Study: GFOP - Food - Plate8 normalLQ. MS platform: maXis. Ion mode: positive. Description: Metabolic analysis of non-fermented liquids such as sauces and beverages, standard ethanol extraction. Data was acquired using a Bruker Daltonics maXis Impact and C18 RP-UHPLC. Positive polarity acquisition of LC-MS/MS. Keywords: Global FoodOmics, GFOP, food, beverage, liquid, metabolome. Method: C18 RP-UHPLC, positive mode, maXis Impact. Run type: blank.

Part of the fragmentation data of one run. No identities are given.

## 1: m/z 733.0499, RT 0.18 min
115.036 18
131.002 21
149.011 52
167.022 24
377.020 50
602.023 15
622.031 100
623.037 28
624.033 10
644.011 95
645.008 15

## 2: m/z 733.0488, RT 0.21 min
115.037 12
131.001 19
149.010 35
167.022 17
377.020 34
386.018 9
397.031 8
602.020 15
603.026 8
622.029 100
623.030 24
644.011 83
645.015 13

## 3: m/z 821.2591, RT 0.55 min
200.238 100
201.239 13
203.052 20
622.034 5
644.014 4

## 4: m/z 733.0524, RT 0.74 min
115.036 19
131.001 24
149.011 25
167.023 16
376.463 9
377.018 46
602.011 10
622.031 92
623.032 22
643.960 15
644.012 100

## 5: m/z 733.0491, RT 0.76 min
115.038 16
131.000 19
149.014 42
167.022 24
377.015 26
622.029 98
623.037 14
641.001 10
644.009 100

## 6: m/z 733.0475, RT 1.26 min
131.002 8
149.012 28
167.023 26
377.016 40
386.018 10
602.028 11
622.031 93
623.029 15
644.010 100

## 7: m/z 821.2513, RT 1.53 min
200.238 100
201.240 14
203.051 12
622.026 4
644.007 7

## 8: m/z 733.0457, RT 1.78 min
115.036 11
131.001 17
149.012 18
167.021 21
377.017 22
386.030 15
602.035 9
622.028 100
623.034 12
644.012 68
645.015 8

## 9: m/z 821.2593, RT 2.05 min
200.182 3
200.237 100
201.241 16
203.051 11
602.033 3
622.036 6

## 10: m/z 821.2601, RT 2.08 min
200.237 100
201.239 11
203.052 12
622.022 5
644.015 4

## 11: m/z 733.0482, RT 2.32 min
115.037 9
131.000 25
149.011 44
167.023 13
377.021 46
602.014 9
622.026 89
623.038 17
644.010 100
645.018 13

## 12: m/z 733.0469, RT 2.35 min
115.038 11
131.000 13
149.012 39
167.022 40
377.019 35
386.016 10
602.038 13
622.028 94
644.011 100

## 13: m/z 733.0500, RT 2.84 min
115.037 9
131.003 19
149.010 29
167.020 8
377.016 34
386.015 11
622.029 100
623.035 9
644.011 52
645.018 15

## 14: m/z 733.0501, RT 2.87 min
115.038 11
131.000 32
149.012 31
167.022 10
377.017 30
622.027 100
623.028 17
640.998 15
644.013 73

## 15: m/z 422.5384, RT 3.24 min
131.000 79
149.012 83
167.022 100
415.978 26

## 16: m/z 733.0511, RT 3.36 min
115.037 10
131.002 22
149.012 45
167.026 23
377.018 29
386.023 10
602.014 20
622.029 100
623.032 15
624.042 8
643.954 9
644.010 72
645.010 12

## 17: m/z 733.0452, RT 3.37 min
115.038 12
131.002 17
149.012 31
167.020 22
377.020 25
386.021 18
602.024 11
622.031 100
623.030 10
644.009 62
645.022 7

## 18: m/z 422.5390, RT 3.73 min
131.000 74
149.011 100
167.021 53
287.948 26
393.965 16

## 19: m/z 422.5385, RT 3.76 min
100.992 11
116.983 12
131.000 56
149.012 100
167.022 37
393.965 16
413.981 12

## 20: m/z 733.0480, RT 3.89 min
115.039 14
131.003 14
149.011 26
167.022 15
377.021 30
386.025 15
602.025 17
622.034 100
623.031 26
641.007 9
644.015 66

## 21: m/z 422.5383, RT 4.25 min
131.002 48
149.012 100
167.023 66
351.966 20

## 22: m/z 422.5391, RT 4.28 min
98.976 22
131.002 35
134.993 13
149.012 100
150.017 14
167.023 72

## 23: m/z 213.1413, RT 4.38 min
90.904 3
95.006 3
111.037 16
113.017 24
114.015 3
127.032 4
129.047 100
130.049 9
131.026 16
145.042 30
146.046 3
147.027 2
149.937 2
151.068 3
179.096 5
195.131 13
196.131 2
213.140 9

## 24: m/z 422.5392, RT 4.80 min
131.002 64
149.013 100
167.023 63
297.991 14

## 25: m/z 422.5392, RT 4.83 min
112.990 28
119.001 23
131.004 100
134.994 23
149.013 67
167.022 83
415.981 25

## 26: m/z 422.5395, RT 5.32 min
131.002 99
149.011 100
167.023 66
393.967 27

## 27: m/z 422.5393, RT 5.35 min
131.001 48
149.013 100
167.022 32
413.969 19

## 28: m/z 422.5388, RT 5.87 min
131.002 69
149.012 100
164.986 21
167.022 95

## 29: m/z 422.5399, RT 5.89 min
131.001 90
149.012 100
167.018 46
393.971 30

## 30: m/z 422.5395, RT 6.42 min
131.003 75
149.011 100
167.022 78
297.489 25
327.499 27
337.501 26
376.508 29

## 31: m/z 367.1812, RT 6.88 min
178.964 5
182.960 6
196.975 18
198.990 19
199.989 5
200.971 17
201.971 5
202.968 5
212.970 7
214.985 100
215.985 17
216.981 14
218.980 17
230.983 26
232.996 46
233.999 10
234.974 19
248.992 21

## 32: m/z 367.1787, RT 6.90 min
178.967 15
180.979 7
182.960 8
196.976 26
198.991 31
200.971 21
212.967 9
214.986 100
215.985 24
216.968 23
218.980 28
230.981 26
232.996 77
233.996 13
234.975 27
248.992 24
250.969 9
250.991 7

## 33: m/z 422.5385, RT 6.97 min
112.993 33
131.003 78
149.012 100
167.023 65

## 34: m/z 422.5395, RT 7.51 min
131.003 57
149.013 100
164.985 20
167.027 38

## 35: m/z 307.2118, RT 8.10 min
118.998 4
121.013 15
122.012 4
137.008 37
138.010 5
138.988 5
139.023 9
153.003 40
154.002 5
155.018 45
156.020 4
156.999 5
171.013 100
172.015 10
173.010 6
223.116 6
224.119 4
239.114 5

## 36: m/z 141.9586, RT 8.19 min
62.931 45
100.896 4
121.966 100
131.960 11
136.954 3

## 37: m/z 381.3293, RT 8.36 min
127.032 4
129.048 42
145.043 13
164.984 7
348.284 4
363.317 9
364.325 4
365.305 4
366.313 5
381.330 100

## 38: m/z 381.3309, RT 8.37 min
111.038 5
127.030 4
129.047 34
130.051 8
131.027 5
145.041 30
345.273 3
347.288 6
363.321 13
364.326 3
365.301 7
366.296 3
381.330 100

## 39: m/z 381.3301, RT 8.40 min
111.038 5
113.016 6
127.032 1
129.048 33
130.048 2
131.027 6
145.042 23
146.045 2
164.982 1
347.290 4
348.291 1
349.283 1
363.318 13
364.326 4
365.300 6
366.298 2
381.329 100

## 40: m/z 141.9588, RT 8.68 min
62.931 31
90.937 4
121.966 100
131.960 13

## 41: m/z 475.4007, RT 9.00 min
121.966 70
123.964 33
124.087 4
131.964 6
133.959 3
144.982 100
145.985 5
146.980 49
149.940 3
195.087 10
200.237 72
201.241 11
214.252 25
215.255 4
228.269 11
242.283 5
338.343 4
354.319 3

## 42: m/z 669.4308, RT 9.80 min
87.044 5
283.261 6
540.001 4
575.507 5
622.029 50
623.028 9
646.937 5
669.428 100

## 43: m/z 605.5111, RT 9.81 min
602.468 4
603.549 4
605.512 100

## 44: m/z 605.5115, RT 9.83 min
602.479 3
605.512 100

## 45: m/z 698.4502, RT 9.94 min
87.048 7
203.054 4
227.128 4
397.224 4
417.245 6
597.480 5
599.488 4
675.443 4
698.448 100

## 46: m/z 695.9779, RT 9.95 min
87.043 100
475.286 85
575.512 86
591.371 88
649.426 71
675.443 94
693.481 76
693.565 72

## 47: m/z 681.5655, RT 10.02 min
678.516 3
679.460 7
681.564 100

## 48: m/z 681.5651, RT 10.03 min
679.468 4
679.550 6
681.565 100

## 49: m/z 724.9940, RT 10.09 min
87.046 46
704.463 100

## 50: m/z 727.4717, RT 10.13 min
87.033 4
417.242 4
475.285 5
591.494 6
704.469 3
707.458 4
727.472 100

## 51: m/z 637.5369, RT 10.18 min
109.104 4
283.265 16
635.477 3
637.539 100

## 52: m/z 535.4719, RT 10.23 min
200.237 4
203.054 5
281.291 6
282.279 25
283.279 7
299.301 6
532.485 5
533.409 4
533.474 5
535.470 100

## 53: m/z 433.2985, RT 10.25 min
179.000 20
180.980 31
194.996 41
197.011 100
198.989 54
210.990 27
213.005 100
214.006 24
214.986 42
217.000 18
229.000 98
230.999 18
231.014 21
232.996 29
247.010 63
267.089 49
281.105 16
433.298 40

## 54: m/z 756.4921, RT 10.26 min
87.043 4
184.073 4
475.297 3
533.327 3
591.374 5
591.499 8
592.506 3
617.512 3
733.471 4
733.990 3
756.493 100

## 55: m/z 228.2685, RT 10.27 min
148.089 5
228.268 100

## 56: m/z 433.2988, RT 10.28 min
179.001 20
180.978 18
182.995 21
194.996 35
197.011 95
198.009 24
198.990 56
210.990 31
213.006 100
214.005 26
214.985 44
217.001 21
229.001 92
232.994 27
247.010 51
267.089 35
283.083 17
433.296 48

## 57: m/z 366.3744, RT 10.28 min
83.087 51
100.075 70
135.118 78
324.325 100

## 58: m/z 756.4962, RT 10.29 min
87.048 4
591.384 5
591.498 6
617.513 4
733.491 7
756.491 100

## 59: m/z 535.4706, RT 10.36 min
203.051 3
281.294 3
282.281 14
381.801 4
426.793 3
533.481 3
535.470 100

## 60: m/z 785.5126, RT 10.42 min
87.045 6
184.072 5
200.121 5
200.237 5
203.132 5
359.202 3
417.246 4
533.337 4
591.369 3
617.513 13
618.509 4
649.415 4
650.421 3
765.494 3
783.547 4
783.632 6
785.514 100

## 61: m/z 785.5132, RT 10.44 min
87.046 4
184.074 5
229.147 3
284.819 3
417.242 4
418.257 4
475.298 4
533.331 4
591.391 3
617.512 12
618.511 6
649.414 5
707.456 3
763.005 3
763.500 3
783.529 3
783.631 4
785.512 100

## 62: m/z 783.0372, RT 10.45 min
87.046 42
117.090 18
184.073 16
201.242 16
475.292 35
533.327 28
591.383 18
617.513 100
618.520 16
649.413 22
763.502 17
765.493 16

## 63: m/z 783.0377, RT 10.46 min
475.283 46
531.323 27
617.510 100
618.526 37
762.517 35

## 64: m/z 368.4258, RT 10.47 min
200.237 6
324.325 12
325.332 4
368.425 100

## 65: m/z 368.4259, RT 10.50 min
200.234 4
324.322 11
325.331 4
368.425 100

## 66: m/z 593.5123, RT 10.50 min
133.087 4
195.122 4
200.242 4
236.243 4
264.268 14
282.282 4
310.314 7
590.575 4
591.467 8
593.512 100

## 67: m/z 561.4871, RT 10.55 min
200.237 6
242.247 13
282.278 20
299.305 7
309.326 5
310.317 15
327.334 5
558.436 6
559.430 6
559.521 19
561.486 100

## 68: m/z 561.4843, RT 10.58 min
200.238 4
242.246 5
281.295 3
282.276 4
299.307 5
310.312 17
338.340 5
558.486 8
559.516 23
561.485 100

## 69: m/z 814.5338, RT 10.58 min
87.044 5
99.080 2
184.075 5
200.121 4
200.237 4
203.126 3
261.164 3
417.244 3
475.285 5
533.328 4
591.369 6
643.531 7
644.532 3
649.418 3
707.457 4
792.023 2
812.061 3
814.532 100

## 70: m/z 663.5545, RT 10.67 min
495.256 3
622.026 4
659.971 3
661.563 3
663.554 100

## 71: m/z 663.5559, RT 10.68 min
200.235 2
311.287 2
622.031 5
660.476 2
661.444 2
661.505 2
663.553 100

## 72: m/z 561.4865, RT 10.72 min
200.241 2
282.277 7
310.312 8
327.338 4
559.391 3
559.436 3
559.516 18
561.486 100

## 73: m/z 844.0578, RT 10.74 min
87.043 4
200.120 5
203.125 3
309.278 2
359.210 3
417.246 4
475.280 3
533.323 3
591.377 4
617.504 2
707.453 4
765.496 2
820.551 2
823.539 3
841.455 2
841.576 4
842.078 3
844.056 100

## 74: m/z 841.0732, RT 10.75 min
87.046 90
99.078 44
117.092 32
157.120 35
200.119 67
200.242 50
203.123 37
417.247 35
475.282 79
531.303 32
533.334 73
591.372 72
649.416 73
707.453 67
765.508 41
823.533 32
839.468 100
841.076 53
